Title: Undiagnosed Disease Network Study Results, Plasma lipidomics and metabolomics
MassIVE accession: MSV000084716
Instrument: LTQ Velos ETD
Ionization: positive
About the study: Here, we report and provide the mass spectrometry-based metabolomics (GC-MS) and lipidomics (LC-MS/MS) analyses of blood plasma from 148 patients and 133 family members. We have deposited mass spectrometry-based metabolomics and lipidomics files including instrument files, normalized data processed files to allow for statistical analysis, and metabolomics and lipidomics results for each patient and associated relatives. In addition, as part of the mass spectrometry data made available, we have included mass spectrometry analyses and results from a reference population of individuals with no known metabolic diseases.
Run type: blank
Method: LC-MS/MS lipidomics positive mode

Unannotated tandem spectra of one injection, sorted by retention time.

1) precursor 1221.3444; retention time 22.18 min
300.0080 = 6
343.1917 = 7
356.1268 = 10
357.0706 = 14
358.1151 = 6
418.1155 = 6
430.0919 = 15
432.3411 = 16
446.1917 = 6
504.5375 = 10
723.9896 = 13
1172.0806 = 6
1186.9811 = 22
1188.2329 = 100

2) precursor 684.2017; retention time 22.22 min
149.0448 = 31
221.0845 = 47
225.0430 = 29
239.0952 = 16
266.9994 = 8
281.0514 = 19
285.0099 = 19
299.0616 = 13
341.0177 = 100
355.0701 = 71
359.0287 = 78
400.9847 = 17
429.0887 = 43
475.0037 = 9

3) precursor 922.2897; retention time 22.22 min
149.0449 = 13
223.0637 = 13
225.0432 = 10
266.9991 = 18
281.0512 = 32
285.0100 = 34
299.0621 = 21
341.0175 = 35
355.0700 = 100
359.0287 = 34
429.0886 = 11

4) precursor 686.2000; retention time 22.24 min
149.0450 = 32
221.0845 = 51
341.0177 = 64
342.0183 = 32
343.0154 = 68
355.0703 = 66
356.0709 = 35
357.0675 = 77
359.0291 = 50
360.0298 = 31
361.0264 = 55
429.0883 = 51
430.0892 = 36
431.0867 = 100

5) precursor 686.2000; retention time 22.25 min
221.0131 = 4
340.9445 = 12
341.9790 = 6
343.0194 = 11
355.0688 = 13
356.0837 = 8
357.0874 = 17
429.0095 = 49
430.0453 = 34
431.0191 = 100
668.5045 = 7
669.4446 = 14

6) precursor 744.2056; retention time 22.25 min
147.0657 = 18
149.0449 = 62
221.0845 = 45
225.0431 = 29
239.0950 = 16
281.0513 = 100
285.0099 = 14
299.0618 = 77
341.0178 = 71
344.9767 = 20
355.0701 = 44
359.0287 = 59
415.0369 = 56
429.0889 = 13

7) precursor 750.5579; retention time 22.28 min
283.1395 = 16
507.1396 = 12
606.6171 = 12
607.3665 = 12
663.4594 = 64
690.4308 = 26
691.8753 = 29
709.4147 = 20
714.2116 = 15
715.4205 = 34
731.5784 = 24
732.4695 = 100
733.3694 = 22
734.1916 = 12

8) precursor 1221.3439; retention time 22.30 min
270.0903 = 28
281.1801 = 16
283.0819 = 30
341.0184 = 41
342.0034 = 42
369.8588 = 23
429.0058 = 36
505.0198 = 93
520.2498 = 16
815.9324 = 16
901.9414 = 53
1039.3750 = 29
1185.9495 = 32
1187.3484 = 100

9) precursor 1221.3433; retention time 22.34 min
356.0484 = 29
504.1829 = 43
775.6823 = 25
892.0115 = 24
924.0677 = 25
969.8878 = 33
1085.4816 = 47
1100.9594 = 29
1154.3992 = 25
1176.9167 = 31
1185.6456 = 100
1186.3510 = 55
1191.3870 = 31
1203.0024 = 28

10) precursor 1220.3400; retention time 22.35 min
341.0224 = 51
355.1799 = 79
445.2643 = 88
975.8331 = 47
1073.9220 = 50
1087.4844 = 62
1142.8757 = 53
1146.2655 = 67
1160.9611 = 47
1174.8021 = 77
1184.6378 = 100
1185.3292 = 83
1202.1375 = 54
1210.0605 = 77

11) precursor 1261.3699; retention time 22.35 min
688.5524 = 62
692.1417 = 35
897.4517 = 70
925.4024 = 46
970.1186 = 24
1091.8898 = 23
1141.7067 = 30
1188.1349 = 49
1203.2703 = 74
1208.3081 = 23
1210.8401 = 27
1213.9786 = 43
1217.8145 = 23
1244.6821 = 100

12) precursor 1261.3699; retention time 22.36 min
419.2753 = 41
817.6729 = 54
840.6191 = 68
905.6679 = 37
1072.6683 = 99
1101.0746 = 40
1120.7517 = 53
1203.7103 = 57
1208.1458 = 51
1209.7158 = 82
1218.9583 = 71
1228.9482 = 50
1234.1300 = 49
1242.7074 = 100

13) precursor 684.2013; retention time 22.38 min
149.0448 = 31
207.0323 = 9
221.0843 = 50
225.0428 = 29
239.0950 = 16
281.0510 = 20
285.0097 = 19
299.0618 = 15
341.0175 = 100
355.0699 = 75
359.0285 = 81
400.9841 = 18
429.0885 = 45
475.0032 = 9

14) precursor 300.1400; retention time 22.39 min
136.0227 = 12
152.0510 = 26
212.1679 = 13
225.2429 = 18
226.1627 = 23
236.2919 = 13
239.8757 = 18
247.1765 = 19
254.1700 = 18
256.1276 = 26
258.7151 = 28
264.2990 = 26
282.3062 = 100
283.2133 = 53

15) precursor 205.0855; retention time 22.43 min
104.0266 = 14
148.9300 = 100
163.1235 = 5
163.9015 = 66
186.9756 = 7

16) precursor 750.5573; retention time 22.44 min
581.3105 = 22
582.3044 = 23
663.3892 = 100
690.5685 = 46
692.2902 = 28
703.4691 = 17
709.4263 = 16
711.9316 = 17
714.6787 = 16
715.5048 = 41
723.5394 = 15
731.7630 = 39
732.5424 = 92
733.4788 = 50

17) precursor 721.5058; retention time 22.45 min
591.3010 = 12
633.4346 = 11
636.3975 = 14
660.7462 = 16
661.4519 = 92
663.1249 = 35
675.6686 = 14
677.4932 = 15
679.8491 = 24
685.5018 = 41
694.5549 = 15
702.5305 = 26
703.5214 = 100
704.5106 = 62

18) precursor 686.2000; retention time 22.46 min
340.9888 = 8
342.0126 = 6
342.9943 = 11
355.0521 = 12
356.0763 = 7
357.0362 = 14
429.0307 = 35
430.0740 = 34
431.0482 = 100
667.5676 = 6
668.5403 = 15
669.4393 = 26

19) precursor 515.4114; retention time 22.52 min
142.9543 = 14
329.2411 = 100
347.1833 = 10

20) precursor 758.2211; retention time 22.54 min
147.0658 = 16
149.0449 = 67
221.0845 = 52
225.0430 = 31
239.0952 = 17
281.0514 = 100
285.0099 = 13
299.0619 = 81
341.0179 = 74
344.9767 = 17
355.0703 = 52
359.0288 = 57
415.0371 = 64
429.0887 = 21

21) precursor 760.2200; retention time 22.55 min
149.0450 = 91
221.0845 = 61
225.0431 = 40
281.0514 = 100
282.0519 = 40
283.0485 = 47
299.0619 = 76
301.0595 = 37
341.0178 = 57
343.0158 = 44
355.0703 = 42
359.0289 = 48
415.0370 = 39
417.0351 = 52

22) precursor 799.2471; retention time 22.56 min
493.4916 = 17
547.4315 = 100
550.9315 = 14
691.8896 = 22
711.8416 = 24
736.6368 = 14
739.0329 = 28
739.7749 = 24
752.8260 = 33
763.7466 = 21
765.5370 = 27
780.9799 = 39
781.7064 = 78
782.6622 = 16

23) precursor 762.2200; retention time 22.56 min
149.0450 = 100
151.0417 = 36
221.0845 = 50
225.0433 = 33
281.0515 = 64
282.0518 = 46
283.0488 = 78
299.0619 = 47
300.0625 = 34
301.0593 = 60
343.0157 = 65
357.0677 = 38
361.0265 = 54
417.0352 = 52

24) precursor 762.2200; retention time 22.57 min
280.9965 = 74
281.9922 = 55
282.9700 = 100
283.9617 = 29
300.9761 = 19
342.9573 = 20
430.0452 = 23
431.0096 = 54
431.9872 = 28
433.0014 = 26
504.0708 = 32
505.0434 = 81
506.0214 = 66
507.0140 = 74

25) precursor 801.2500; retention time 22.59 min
238.0970 = 9
546.3905 = 9
548.3054 = 38
553.1935 = 27
563.4096 = 17
599.4197 = 15
624.0413 = 15
740.7222 = 43
741.7720 = 19
747.7943 = 32
763.2965 = 17
768.8925 = 29
771.7061 = 26
783.8133 = 100

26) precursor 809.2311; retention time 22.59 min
551.0380 = 15
679.5356 = 12
693.1705 = 15
706.4222 = 13
718.4218 = 12
723.9207 = 16
731.7721 = 40
747.3643 = 12
763.3204 = 20
773.6713 = 35
778.3730 = 16
790.6021 = 90
791.5087 = 100
800.8303 = 12

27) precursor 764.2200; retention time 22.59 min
149.0449 = 100
151.0416 = 67
223.0809 = 55
281.0511 = 48
282.0520 = 45
283.0482 = 99
284.0486 = 63
301.0593 = 77
302.0597 = 50
343.0153 = 70
344.0155 = 52
345.0135 = 54
361.0262 = 51
419.0330 = 50

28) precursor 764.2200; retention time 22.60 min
281.0367 = 37
282.0496 = 31
283.0449 = 100
284.0197 = 50
285.0178 = 55
301.0366 = 29
431.0573 = 32
432.0666 = 35
433.0239 = 51
505.0671 = 34
506.1177 = 50
507.0729 = 87
508.0544 = 46
509.0505 = 64

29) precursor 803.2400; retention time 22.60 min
309.2603 = 45
463.3375 = 50
504.5078 = 32
601.5429 = 30
634.4625 = 41
655.4876 = 31
700.6815 = 28
725.9108 = 36
742.8453 = 89
743.6555 = 81
756.6298 = 74
767.5505 = 43
784.7275 = 100
785.6693 = 49

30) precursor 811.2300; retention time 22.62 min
533.1891 = 31
592.4195 = 22
711.5355 = 20
713.8262 = 24
752.6564 = 41
753.8525 = 36
756.1773 = 28
765.9763 = 20
769.8482 = 18
778.3815 = 20
783.5530 = 24
792.7936 = 100
793.5935 = 90
794.5111 = 44

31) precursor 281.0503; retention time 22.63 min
104.9850 = 14
169.0983 = 11
177.0825 = 10
204.9489 = 29
206.1215 = 21
207.1095 = 16
221.0471 = 12
245.3106 = 17
263.2706 = 95
264.2248 = 10
265.1488 = 18
267.0945 = 45
269.1481 = 15
281.0489 = 100

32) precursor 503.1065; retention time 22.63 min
147.0657 = 26
149.0449 = 100
167.0556 = 13
221.0844 = 25
239.0951 = 8
281.0512 = 84
299.0619 = 64
326.9658 = 27
341.0179 = 23
344.9767 = 37
359.0287 = 15
415.0372 = 50

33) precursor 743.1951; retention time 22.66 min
461.3690 = 22
473.2396 = 63
479.3706 = 10
489.3553 = 23
491.3940 = 47
683.6504 = 24
685.5860 = 11
696.2086 = 8
706.9186 = 9
708.3919 = 43
712.8060 = 14
713.6289 = 16
724.7258 = 48
725.5999 = 100

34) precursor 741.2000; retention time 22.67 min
219.8764 = 82
340.2402 = 93
429.6787 = 78
439.7444 = 100
469.1936 = 94
495.1827 = 89
498.2319 = 94
653.5737 = 99

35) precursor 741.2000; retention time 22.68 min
345.2469 = 12
353.3283 = 8
635.5049 = 10
641.6371 = 9
680.9422 = 19
681.6897 = 17
683.7136 = 17
695.8707 = 14
696.6714 = 9
705.1668 = 11
705.9136 = 13
722.6259 = 40
723.6279 = 100
724.3399 = 12

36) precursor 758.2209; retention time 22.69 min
147.0656 = 14
149.0449 = 64
221.0844 = 55
225.0430 = 32
239.0951 = 16
281.0512 = 100
285.0096 = 13
299.0618 = 74
341.0177 = 73
344.9766 = 16
355.0701 = 49
359.0286 = 55
415.0370 = 63
429.0887 = 20

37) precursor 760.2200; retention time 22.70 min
149.0449 = 90
221.0843 = 58
225.0430 = 36
281.0512 = 100
282.0515 = 36
283.0485 = 45
299.0617 = 71
341.0174 = 54
343.0159 = 42
355.0704 = 37
359.0287 = 44
361.0269 = 36
415.0371 = 39
417.0344 = 55

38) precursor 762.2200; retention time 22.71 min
149.0449 = 100
151.0417 = 37
221.0843 = 56
281.0511 = 66
282.0517 = 44
283.0484 = 87
299.0614 = 54
300.0623 = 38
301.0589 = 66
343.0156 = 66
357.0679 = 47
361.0264 = 52
417.0348 = 65
419.0328 = 35

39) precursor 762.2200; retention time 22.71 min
281.0936 = 66
282.0927 = 55
283.0768 = 100
284.0895 = 29
285.1970 = 23
301.0211 = 19
343.1194 = 19
430.1009 = 16
431.0922 = 50
432.1764 = 33
433.1413 = 25
505.0759 = 76
506.1136 = 53
507.0811 = 79

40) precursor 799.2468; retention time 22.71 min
453.2639 = 21
547.3821 = 100
555.5360 = 14
563.2678 = 25
614.9360 = 16
699.6655 = 36
705.2317 = 15
714.3616 = 24
739.1044 = 16
753.9789 = 33
755.9854 = 36
760.3798 = 28
780.8450 = 25
781.7872 = 70

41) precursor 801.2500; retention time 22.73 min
266.9843 = 24
295.9886 = 34
547.3575 = 43
548.3627 = 100
673.7164 = 31
683.6016 = 51
712.6375 = 21
740.6332 = 31
741.6570 = 29
742.7153 = 29
743.5109 = 17
774.0518 = 18
782.2892 = 22
783.5764 = 68

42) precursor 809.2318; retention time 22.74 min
508.6617 = 9
620.3828 = 11
721.6602 = 10
723.4126 = 15
748.3995 = 35
749.6221 = 27
750.4780 = 16
751.5638 = 17
765.5486 = 16
772.8978 = 12
773.6179 = 26
790.4850 = 76
791.5798 = 100
800.2022 = 10

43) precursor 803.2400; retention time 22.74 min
413.3737 = 92
549.3531 = 89
551.2703 = 44
555.9144 = 34
622.5905 = 48
635.4204 = 58
659.6589 = 34
714.8628 = 33
742.4612 = 88
743.4009 = 75
767.6571 = 68
784.8748 = 100
785.8024 = 98
786.5732 = 37

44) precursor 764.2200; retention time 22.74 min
149.0449 = 97
151.0415 = 59
281.0518 = 41
283.0482 = 100
284.0491 = 41
285.0439 = 51
301.0584 = 65
302.0602 = 43
343.0143 = 68
344.0149 = 41
345.0128 = 48
361.0254 = 48
362.0264 = 46
419.0344 = 41

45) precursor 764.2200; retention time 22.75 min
281.1277 = 23
282.0634 = 44
283.0217 = 90
284.1229 = 61
285.0253 = 60
301.0244 = 22
342.9288 = 28
431.0679 = 34
432.9861 = 48
505.0628 = 41
506.0306 = 35
507.1229 = 100
508.1049 = 57
508.9909 = 67

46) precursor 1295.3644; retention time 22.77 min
340.9807 = 11
355.1883 = 34
356.1921 = 13
357.0562 = 14
360.0466 = 10
429.1286 = 45
430.0421 = 16
431.0563 = 7
503.1382 = 11
505.3093 = 8
1011.3124 = 8
1245.3044 = 8
1260.4604 = 30
1261.3168 = 100

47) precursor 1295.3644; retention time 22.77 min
265.0258 = 6
280.9902 = 7
341.0883 = 17
342.0216 = 6
355.1672 = 24
355.9849 = 14
371.0359 = 6
429.1024 = 39
430.0922 = 19
503.0979 = 6
504.1267 = 7
578.0806 = 9
1258.7603 = 12
1260.2151 = 100

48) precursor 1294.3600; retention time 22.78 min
281.1080 = 14
326.9259 = 9
341.0054 = 8
355.0579 = 52
429.1503 = 40
445.0898 = 7
503.1710 = 15
1020.3361 = 8
1257.8580 = 12
1259.3247 = 100

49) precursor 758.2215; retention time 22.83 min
147.0658 = 18
149.0450 = 63
221.0846 = 52
225.0430 = 30
239.0952 = 19
281.0514 = 100
285.0099 = 13
299.0619 = 79
341.0179 = 75
344.9767 = 15
355.0703 = 51
359.0289 = 59
415.0374 = 62
429.0887 = 20

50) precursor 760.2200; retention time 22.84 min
149.0449 = 100
221.0843 = 62
225.0432 = 43
281.0513 = 98
282.0516 = 37
283.0487 = 44
299.0616 = 76
301.0586 = 41
341.0174 = 52
343.0146 = 42
355.0703 = 42
359.0287 = 37
361.0266 = 37
417.0355 = 42

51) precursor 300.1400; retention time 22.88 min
114.0983 = 21
123.1040 = 17
128.9356 = 25
168.0287 = 25
188.1742 = 29
195.0831 = 19
196.8617 = 23
237.2699 = 36
239.9667 = 22
254.1546 = 17
266.0717 = 13
272.1721 = 17
282.2181 = 100
283.1281 = 57

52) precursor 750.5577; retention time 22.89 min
663.3945 = 37
689.6184 = 11
690.5568 = 32
692.5788 = 20
704.5009 = 18
709.4615 = 22
713.6349 = 10
714.5801 = 15
715.5388 = 46
723.6919 = 13
731.6098 = 28
732.4557 = 100
733.4744 = 26
741.3207 = 12

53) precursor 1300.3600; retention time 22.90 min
108.8874 = 71
152.8711 = 77
207.1413 = 74
248.0487 = 92
508.4525 = 91
519.4948 = 85
535.0209 = 83
672.3520 = 89
695.0576 = 90
980.9448 = 100
997.4670 = 82
1014.0643 = 83
1131.8682 = 84
1256.5237 = 80

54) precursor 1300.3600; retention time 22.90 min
357.0834 = 34
429.2093 = 73
447.3707 = 43
1080.0363 = 36
1099.8638 = 34
1139.8745 = 37
1175.4207 = 34
1226.2451 = 76
1235.2732 = 27
1243.1150 = 47
1263.8867 = 43
1265.0616 = 42
1272.5623 = 33
1282.5938 = 100

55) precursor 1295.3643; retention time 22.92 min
355.2122 = 27
357.0606 = 35
429.2052 = 58
445.1114 = 43
445.9311 = 27
529.4164 = 26
578.7008 = 37
942.3633 = 25
988.7955 = 32
1158.8599 = 26
1220.5292 = 31
1260.6875 = 74
1261.3385 = 95
1277.8011 = 100

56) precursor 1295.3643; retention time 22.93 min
268.0277 = 25
355.0309 = 35
428.9653 = 38
865.8718 = 27
903.6003 = 25
980.9951 = 34
1042.8818 = 59
1099.9469 = 32
1163.5597 = 27
1242.8668 = 41
1259.7174 = 87
1260.3237 = 100
1267.6445 = 27
1276.7925 = 48

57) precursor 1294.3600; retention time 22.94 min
354.9062 = 100
441.0975 = 33
445.0528 = 33
486.3776 = 39
946.6143 = 33
1040.7347 = 42
1081.6934 = 36
1158.5784 = 92
1160.6390 = 38
1206.5520 = 62
1235.9915 = 48
1258.5048 = 61
1259.2019 = 56
1276.6567 = 58

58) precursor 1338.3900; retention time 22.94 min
515.4433 = 39
1010.2763 = 56
1088.0177 = 73
1194.8470 = 48
1252.6938 = 33
1253.3823 = 56
1279.2177 = 100
1297.8328 = 96
1302.9976 = 32
1306.6619 = 62
1309.0580 = 44
1320.5292 = 70
1321.3016 = 100
1336.3046 = 39

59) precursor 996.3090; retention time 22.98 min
250.9657 = 12
266.9963 = 24
281.0878 = 28
285.0227 = 9
325.0433 = 11
341.0286 = 48
354.9803 = 100
371.0027 = 76
428.9774 = 48
445.1070 = 95
519.0836 = 22
937.8572 = 14
977.8951 = 18
978.8123 = 24

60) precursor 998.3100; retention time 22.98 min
267.0385 = 49
341.1200 = 71
355.1102 = 86
371.1419 = 100
372.2211 = 38
373.1576 = 58
429.1660 = 42
431.1459 = 44
445.0056 = 67
446.1156 = 48
447.1581 = 53
745.5769 = 66
980.0963 = 83
980.9650 = 66

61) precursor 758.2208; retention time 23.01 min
147.0658 = 15
149.0450 = 61
221.0846 = 47
225.0431 = 29
239.0953 = 17
281.0515 = 100
285.0099 = 12
299.0620 = 75
341.0179 = 71
344.9767 = 17
355.0704 = 50
359.0290 = 56
415.0373 = 60
429.0890 = 21

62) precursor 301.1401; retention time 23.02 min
151.0847 = 51
171.1247 = 15
187.0302 = 25
189.1473 = 23
206.0735 = 12
211.0427 = 15
213.1530 = 21
231.2099 = 17
240.1496 = 100
241.2109 = 44
269.2266 = 21
283.2776 = 73
284.1867 = 58
301.1364 = 26

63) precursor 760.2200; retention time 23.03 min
149.0449 = 100
221.0844 = 61
281.0512 = 99
282.0515 = 36
283.0487 = 46
299.0617 = 76
301.0589 = 36
341.0178 = 55
343.0157 = 40
355.0701 = 36
359.0290 = 41
361.0260 = 40
415.0369 = 40
417.0346 = 51

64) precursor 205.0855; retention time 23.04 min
104.0589 = 12
148.9036 = 100
163.8616 = 71

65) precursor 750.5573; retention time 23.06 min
581.0674 = 13
662.8264 = 11
663.5638 = 27
689.8701 = 10
690.6495 = 18
691.8243 = 10
692.6874 = 27
704.4568 = 11
709.1925 = 23
714.2424 = 13
715.6003 = 46
731.6722 = 27
732.6146 = 100
733.4911 = 39

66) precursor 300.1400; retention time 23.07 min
146.8298 = 6
168.0468 = 7
170.0856 = 11
171.9109 = 5
196.0441 = 5
198.0582 = 5
236.2182 = 5
240.0389 = 14
241.0995 = 31
264.1533 = 12
268.3339 = 22
273.1175 = 11
282.2973 = 33
283.2883 = 100

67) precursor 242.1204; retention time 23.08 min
182.0597 = 100
183.0333 = 15
200.1387 = 13
201.0311 = 4
223.2245 = 7
224.2140 = 10
225.0842 = 6

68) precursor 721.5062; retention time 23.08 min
109.1003 = 41
197.0794 = 49
310.3275 = 35
356.3909 = 36
429.9333 = 35
454.1780 = 37
515.0260 = 39
549.3105 = 34
580.3892 = 35
605.3740 = 100
620.9593 = 38
661.4337 = 62
667.4858 = 50
692.5314 = 40

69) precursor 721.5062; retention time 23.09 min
547.3184 = 12
636.4961 = 16
643.5255 = 13
647.4947 = 20
658.6291 = 15
661.5064 = 100
675.5771 = 17
683.4621 = 13
685.3812 = 34
686.5766 = 18
694.4897 = 15
702.7881 = 32
703.6093 = 84
704.4872 = 76

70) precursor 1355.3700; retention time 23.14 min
355.0784 = 100
356.0334 = 37
461.1841 = 41
637.0742 = 60
728.1824 = 45
740.7114 = 34
946.2131 = 42
1262.8822 = 55
1270.4041 = 42
1303.6847 = 48
1311.6365 = 35
1319.8940 = 85
1337.1077 = 75
1337.9634 = 37

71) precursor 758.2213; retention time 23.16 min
147.0657 = 17
149.0449 = 69
221.0845 = 53
225.0430 = 30
239.0952 = 17
281.0513 = 100
285.0099 = 15
299.0618 = 74
341.0178 = 72
344.9767 = 18
355.0701 = 53
359.0288 = 58
415.0370 = 64
429.0890 = 18

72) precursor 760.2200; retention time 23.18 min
149.0449 = 100
221.0844 = 59
225.0433 = 38
281.0513 = 97
282.0514 = 35
283.0484 = 46
299.0620 = 76
301.0592 = 36
341.0178 = 55
343.0163 = 43
355.0704 = 43
357.0675 = 38
359.0291 = 47
417.0349 = 49

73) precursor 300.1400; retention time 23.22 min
114.1178 = 6
121.1375 = 10
124.0722 = 7
176.1323 = 7
179.2177 = 6
208.2162 = 8
212.0134 = 16
240.8510 = 7
254.2635 = 14
264.1219 = 12
265.1604 = 14
280.0806 = 7
282.2763 = 64
283.0925 = 100

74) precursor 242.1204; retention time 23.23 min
169.1296 = 7
181.9678 = 100
183.0293 = 13
184.0035 = 7
195.9539 = 10
200.0377 = 7
224.2498 = 18
225.1727 = 7

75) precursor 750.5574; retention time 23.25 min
581.3695 = 14
663.3936 = 50
687.6514 = 13
689.5479 = 22
690.5594 = 34
691.6979 = 22
692.4194 = 24
704.6115 = 16
709.4357 = 29
714.3665 = 23
715.4929 = 49
731.7153 = 43
732.5414 = 100
733.5223 = 48

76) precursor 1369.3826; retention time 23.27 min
280.9067 = 15
340.9736 = 12
341.9399 = 15
355.0305 = 28
429.0301 = 46
430.9899 = 12
444.8346 = 11
447.2417 = 11
503.0638 = 16
926.7864 = 9
1112.0078 = 8
1319.0710 = 8
1333.5353 = 17
1334.9915 = 100

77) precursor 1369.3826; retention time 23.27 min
324.9614 = 10
326.0222 = 14
341.0094 = 47
355.0247 = 37
355.9691 = 18
429.0096 = 41
430.1080 = 33
502.9702 = 25
504.1969 = 20
1316.4778 = 9
1318.2555 = 10
1332.0892 = 14
1333.1831 = 49
1334.1211 = 100

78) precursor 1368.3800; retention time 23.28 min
281.1138 = 11
324.9881 = 12
340.9717 = 35
355.1290 = 48
371.1197 = 20
429.0951 = 63
445.1846 = 12
503.1545 = 13
665.7570 = 10
897.9548 = 10
1331.5953 = 15
1332.5674 = 85
1333.2841 = 100
1349.8157 = 10

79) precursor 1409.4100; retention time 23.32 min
1007.7811 = 41
1046.8385 = 29
1071.6445 = 26
1173.3925 = 29
1209.3944 = 48
1226.7307 = 76
1270.6390 = 32
1292.0613 = 44
1311.7600 = 28
1331.1069 = 87
1347.3896 = 34
1371.8048 = 45
1390.3184 = 100
1391.8892 = 69

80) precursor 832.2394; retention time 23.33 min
149.0450 = 40
221.0847 = 53
225.0432 = 22
239.0954 = 19
281.0516 = 51
282.0519 = 17
285.0101 = 23
299.0621 = 36
341.0182 = 25
355.0705 = 100
356.0709 = 46
359.0290 = 21
415.0375 = 25
416.0378 = 14

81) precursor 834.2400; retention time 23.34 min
149.0450 = 56
221.0847 = 70
225.0432 = 25
239.0954 = 23
281.0516 = 57
282.0520 = 22
283.0487 = 24
285.0100 = 26
299.0621 = 43
341.0180 = 27
355.0705 = 100
356.0710 = 53
357.0680 = 74
417.0356 = 25

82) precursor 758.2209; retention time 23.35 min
147.0658 = 20
149.0450 = 73
221.0846 = 53
225.0431 = 32
239.0953 = 17
281.0514 = 100
285.0098 = 16
299.0620 = 74
326.9661 = 15
341.0179 = 71
344.9768 = 20
355.0703 = 44
359.0289 = 57
415.0372 = 54

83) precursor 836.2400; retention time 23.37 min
149.0448 = 49
221.0844 = 53
222.0849 = 24
223.0807 = 29
281.0514 = 35
283.0484 = 35
299.0617 = 29
301.0594 = 30
355.0703 = 51
356.0707 = 51
357.0674 = 100
358.0678 = 33
359.0637 = 24
417.0350 = 25

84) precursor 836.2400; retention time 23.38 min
266.9803 = 9
268.9141 = 10
281.0090 = 15
282.0154 = 10
282.9909 = 16
355.0013 = 53
356.0373 = 54
357.0041 = 100
357.9789 = 38
358.9679 = 28
430.9962 = 14
505.1003 = 15
506.0217 = 9
507.0709 = 12

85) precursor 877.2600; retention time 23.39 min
269.3262 = 21
337.0851 = 21
576.9347 = 31
603.4273 = 30
704.5293 = 21
744.8486 = 22
745.6719 = 26
798.5829 = 57
817.6414 = 67
818.5046 = 24
836.1993 = 23
841.2640 = 19
860.0975 = 100
868.6564 = 26

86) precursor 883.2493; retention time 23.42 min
234.9001 = 22
567.4532 = 30
653.6074 = 28
687.7136 = 28
747.1852 = 24
794.3831 = 29
823.5897 = 58
824.7240 = 28
825.7722 = 39
847.7258 = 31
851.7747 = 27
853.5328 = 49
864.8035 = 100
865.7178 = 80

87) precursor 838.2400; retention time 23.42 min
268.9952 = 14
283.0209 = 22
284.0380 = 12
285.0312 = 14
355.0739 = 26
356.0835 = 36
357.0624 = 100
358.0642 = 65
359.0656 = 76
360.0693 = 20
361.0742 = 12
433.0592 = 14
507.1064 = 16
838.2484 = 27

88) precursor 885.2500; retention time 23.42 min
465.3967 = 67
565.6247 = 44
739.7179 = 46
753.3963 = 35
795.7564 = 35
800.3668 = 29
814.3500 = 53
824.7151 = 50
826.5204 = 57
827.8236 = 35
854.7316 = 39
866.6841 = 96
867.6389 = 100
868.5816 = 85

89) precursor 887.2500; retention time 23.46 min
755.6125 = 6
796.6438 = 10
797.7685 = 8
822.4446 = 4
826.5533 = 11
827.5770 = 8
850.9651 = 7
868.6337 = 100
869.6180 = 96
878.1578 = 5

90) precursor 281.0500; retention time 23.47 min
111.1025 = 18
149.9585 = 16
151.0137 = 15
167.0555 = 14
193.1198 = 17
205.8547 = 24
207.0663 = 100
221.0231 = 45
235.1536 = 27
239.8185 = 35
245.2227 = 39
263.2390 = 95
266.9173 = 30
270.9742 = 21

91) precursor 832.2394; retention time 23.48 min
147.0656 = 9
149.0449 = 33
221.0844 = 46
225.0429 = 18
239.0952 = 16
266.9991 = 10
281.0511 = 46
285.0097 = 22
299.0617 = 36
341.0176 = 24
355.0700 = 100
359.0287 = 21
400.9845 = 13
415.0370 = 26
